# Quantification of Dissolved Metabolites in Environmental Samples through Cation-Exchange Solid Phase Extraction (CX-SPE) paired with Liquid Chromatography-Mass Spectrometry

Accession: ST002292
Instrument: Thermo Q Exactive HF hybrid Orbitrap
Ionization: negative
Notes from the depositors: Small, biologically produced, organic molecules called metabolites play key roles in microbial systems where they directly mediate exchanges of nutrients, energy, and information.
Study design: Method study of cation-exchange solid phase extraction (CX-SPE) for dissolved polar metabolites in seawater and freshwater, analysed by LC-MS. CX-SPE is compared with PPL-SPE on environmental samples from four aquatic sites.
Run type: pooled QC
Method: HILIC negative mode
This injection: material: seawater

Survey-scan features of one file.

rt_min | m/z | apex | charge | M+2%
11.11 | 115.014 | 4.7e4 | - | -
11.11 | 153.030 | 3.8e4 | - | -
11.13 | 114.935 | 1.1e5 | - | -
11.13 | 227.029 | 5.6e4 | - | -
11.13 | 143.070 | 3.8e4 | - | -
11.15 | 136.936 | 6.8e4 | - | -
11.15 | 255.100 | 4.6e4 | - | -
11.16 | 135.030 | 7.3e4 | - | -
11.16 | 156.951 | 3.8e4 | - | -
11.18 | 123.901 | 1.4e5 | - | -
11.18 | 234.922 | 1.1e5 | - | -
11.18 | 229.084 | 3.9e4 | - | -
11.18 | 154.087 | 3.9e4 | - | -
11.20 | 156.943 | 1.6e5 | - | -
11.20 | 310.902 | 1.6e5 | - | -
11.20 | 174.961 | 8.8e4 | - | -
11.21 | 203.056 | 4.4e4 | - | -
11.23 | 78.973 | 5.4e4 | - | -
11.23 | 381.204 | 4.4e4 | - | -
11.23 | 191.989 | 3.9e4 | - | -
11.24 | 267.072 | 8.2e4 | - | -
11.28 | 90.009 | 2.8e5 | - | -
11.28 | 210.078 | 1.1e5 | - | -
11.28 | 150.030 | 9.7e4 | - | -
11.28 | 88.039 | 5.8e4 | - | -
11.28 | 171.006 | 4.1e4 | - | -
11.28 | 135.019 | 4.0e4 | - | -
11.28 | 93.045 | 3.7e4 | - | -
11.28 | 138.940 | 3.7e4 | - | -
11.28 | 82.960 | 3.7e4 | - | -
11.29 | 104.034 | 1.1e5 | - | -
11.29 | 167.053 | 4.7e4 | - | -
11.29 | 157.061 | 3.7e4 | - | -
11.31 | 61.017 | 2.2e5 | - | -
11.31 | 225.099 | 1.7e5 | - | -
11.31 | 117.045 | 5.7e4 | - | -
11.31 | 115.029 | 4.2e4 | - | -
11.31 | 212.237 | 3.9e4 | - | -
11.31 | 121.059 | 3.7e4 | - | -
11.31 | 197.083 | 3.6e4 | - | -
11.33 | 346.056 | 5.0e4 | - | -
11.33 | 155.035 | 4.5e4 | - | -
11.33 | 176.046 | 4.0e4 | - | -
11.33 | 172.070 | 3.8e4 | - | -
11.34 | 115.050 | 5.6e4 | - | -
11.34 | 79.029 | 4.6e4 | - | -
11.36 | 61.027 | 5.8e4 | - | -
11.36 | 373.023 | 5.3e4 | - | -
11.36 | 61.037 | 5.3e4 | - | -
11.37 | 61.116 | 1.8e5 | - | -
11.37 | 84.044 | 4.7e4 | - | -
11.39 | 61.017 | 2.4e5 | - | -
11.39 | 198.954 | 4.1e4 | - | -
11.41 | 61.002 | 2.8e5 | - | -
11.41 | 114.935 | 1.1e5 | - | -
11.41 | 172.970 | 7.0e4 | - | -
11.41 | 94.924 | 4.1e4 | - | -
11.41 | 158.035 | 3.9e4 | - | -
11.44 | 180.077 | 3.7e4 | - | -
11.47 | 377.983 | 5.6e4 | - | -
11.49 | 114.935 | 1.2e5 | - | -
11.51 | 61.004 | 4.8e4 | - | -
11.54 | 188.056 | 1.6e5 | - | -
11.54 | 61.027 | 6.8e4 | - | -
11.54 | 76.003 | 6.8e4 | - | -
11.54 | 148.062 | 5.1e4 | - | -
11.54 | 137.046 | 4.1e4 | - | -
11.55 | 146.045 | 1.3e5 | - | -
11.55 | 255.100 | 5.3e4 | - | -
11.55 | 79.029 | 4.6e4 | - | -
11.55 | 205.073 | 4.5e4 | - | -
11.55 | 267.072 | 4.2e4 | - | -
11.55 | 125.071 | 4.1e4 | - | -
11.57 | 117.045 | 4.7e4 | - | -
11.57 | 217.072 | 3.9e4 | - | -
11.57 | 121.059 | 3.7e4 | - | -
11.59 | 146.965 | 2.3e5 | - | -
11.62 | 199.062 | 5.2e4 | - | -
11.68 | 348.870 | 5.7e4 | - | -
11.68 | 95.028 | 4.0e4 | - | -
11.68 | 184.020 | 3.8e4 | - | -
11.70 | 114.004 | 8.1e4 | - | -
11.73 | 138.022 | 7.4e4 | - | -
11.73 | 162.030 | 5.1e4 | - | -
11.73 | 141.030 | 4.4e4 | - | -
11.73 | 232.084 | 4.3e4 | - | -
11.73 | 230.021 | 4.1e4 | - | -
11.73 | 297.153 | 4.0e4 | - | -
11.73 | 168.077 | 3.8e4 | - | -
11.75 | 214.080 | 2.5e5 | - | -
11.75 | 141.000 | 1.4e5 | - | -
11.75 | 212.134 | 7.5e4 | - | -
11.75 | 82.960 | 4.5e4 | - | -
11.75 | 364.890 | 4.1e4 | - | -
11.76 | 225.089 | 9.3e4 | - | -
11.76 | 227.029 | 5.3e4 | - | -
11.76 | 158.016 | 3.8e4 | - | -
11.78 | 111.970 | 1.1e5 | - | -
11.80 | 80.011 | 2.5e5 | - | -
11.80 | 211.912 | 1.1e5 | - | -
11.80 | 114.935 | 9.9e4 | - | -
11.80 | 212.017 | 7.7e4 | - | -
11.80 | 212.235 | 7.4e4 | - | -
11.80 | 94.931 | 7.0e4 | - | -
11.80 | 125.899 | 6.2e4 | - | -
11.80 | 256.915 | 5.6e4 | - | -
11.80 | 212.240 | 4.2e4 | - | -
11.81 | 341.109 | 2.3e5 | - | -
11.81 | 377.086 | 4.5e4 | - | -
11.83 | 157.011 | 5.6e4 | - | -
11.83 | 227.105 | 3.6e4 | - | -
11.84 | 61.116 | 1.7e5 | - | -
11.86 | 181.014 | 7.3e4 | - | -
11.86 | 189.041 | 5.7e4 | - | -
11.86 | 126.030 | 4.8e4 | - | -
11.86 | 118.951 | 4.4e4 | - | -
11.86 | 149.035 | 4.0e4 | - | -
11.86 | 88.039 | 3.6e4 | - | -
11.88 | 132.029 | 1.6e5 | - | -
11.88 | 139.006 | 1.5e5 | - | -
11.88 | 125.035 | 1.4e5 | - | -
11.88 | 322.886 | 7.4e4 | - | -
11.88 | 211.276 | 6.2e4 | - | -
11.88 | 84.044 | 5.2e4 | - | -
11.88 | 187.098 | 3.6e4 | - | -
11.89 | 108.019 | 2.0e5 | - | -
11.89 | 67.029 | 1.3e5 | - | -
11.89 | 69.008 | 1.2e5 | - | -
11.89 | 111.019 | 1.2e5 | - | -
11.89 | 152.046 | 1.1e5 | - | -
11.89 | 76.003 | 1.1e5 | - | -
11.89 | 140.046 | 9.1e4 | - | -
11.89 | 135.067 | 8.8e4 | - | -
11.89 | 76.987 | 8.7e4 | - | -
11.89 | 164.082 | 8.5e4 | - | -
11.89 | 104.024 | 7.8e4 | - | -
11.89 | 84.019 | 7.7e4 | - | -
11.89 | 79.029 | 7.5e4 | - | -
11.89 | 191.093 | 7.1e4 | - | -
11.89 | 137.046 | 6.2e4 | - | -
11.89 | 149.054 | 5.1e4 | - | -
11.89 | 172.070 | 4.4e4 | - | -
11.89 | 115.014 | 4.3e4 | - | -
11.89 | 97.003 | 4.0e4 | - | -
11.89 | 158.054 | 3.7e4 | - | -
11.89 | 201.089 | 3.7e4 | - | -
11.89 | 240.089 | 3.7e4 | - | -
11.91 | 116.034 | 4.8e4 | - | -
11.91 | 132.019 | 4.2e4 | - | -
11.91 | 156.951 | 4.0e4 | - | -
11.93 | 283.639 | 8.5e4 | - | -
11.93 | 174.088 | 8.0e4 | - | -
11.93 | 329.125 | 4.8e4 | - | -
11.93 | 112.014 | 4.0e4 | - | -
11.94 | 234.932 | 9.0e4 | - | -
11.94 | 61.027 | 8.3e4 | - | -
11.94 | 167.053 | 4.0e4 | - | -
11.96 | 131.082 | 7.6e4 | - | -
11.97 | 216.922 | 5.1e4 | - | -
11.97 | 164.035 | 4.1e4 | - | -
11.99 | 155.946 | 2.3e5 | - | -
11.99 | 61.017 | 2.2e5 | - | -
11.99 | 194.940 | 1.5e5 | - | -
11.99 | 135.030 | 9.3e4 | - | -
11.99 | 94.040 | 5.5e4 | - | -
11.99 | 115.029 | 4.6e4 | - | -
11.99 | 185.046 | 4.5e4 | - | -
11.99 | 560.876 | 4.0e4 | - | -
12.01 | 287.912 | 3.7e4 | - | -
12.03 | 145.983 | 4.7e4 | - | -
12.03 | 94.997 | 4.6e4 | - | -
12.03 | 117.928 | 4.6e4 | - | -
12.03 | 101.980 | 4.2e4 | - | -
12.04 | 61.036 | 7.3e4 | - | -
12.04 | 417.976 | 4.0e4 | - | -
12.04 | 272.884 | 4.0e4 | - | -
12.04 | 268.902 | 4.0e4 | - | -
12.04 | 138.940 | 3.7e4 | - | -
12.06 | 114.935 | 1.1e5 | - | -
12.07 | 114.004 | 4.3e4 | - | -
12.11 | 243.100 | 6.7e4 | - | -
12.11 | 76.987 | 6.0e4 | - | -
12.11 | 116.959 | 6.0e4 | - | -
12.11 | 78.973 | 5.3e4 | - | -
12.11 | 172.051 | 4.0e4 | - | -
12.12 | 108.019 | 1.9e5 | - | -
12.12 | 161.046 | 1.4e5 | - | -
12.12 | 160.051 | 1.3e5 | - | -
12.12 | 185.083 | 1.2e5 | - | -
12.12 | 201.078 | 9.6e4 | - | -
12.12 | 182.047 | 4.8e4 | - | -
12.12 | 155.035 | 4.7e4 | - | -
12.12 | 199.062 | 4.6e4 | - | -
12.12 | 158.035 | 4.3e4 | - | -
12.14 | 172.062 | 1.4e5 | - | -
12.14 | 123.019 | 7.7e4 | - | -
12.14 | 188.094 | 5.5e4 | - | -
12.15 | 93.045 | 4.4e4 | - | -
12.15 | 256.086 | 3.8e4 | - | -
12.17 | 94.997 | 4.6e4 | - | -
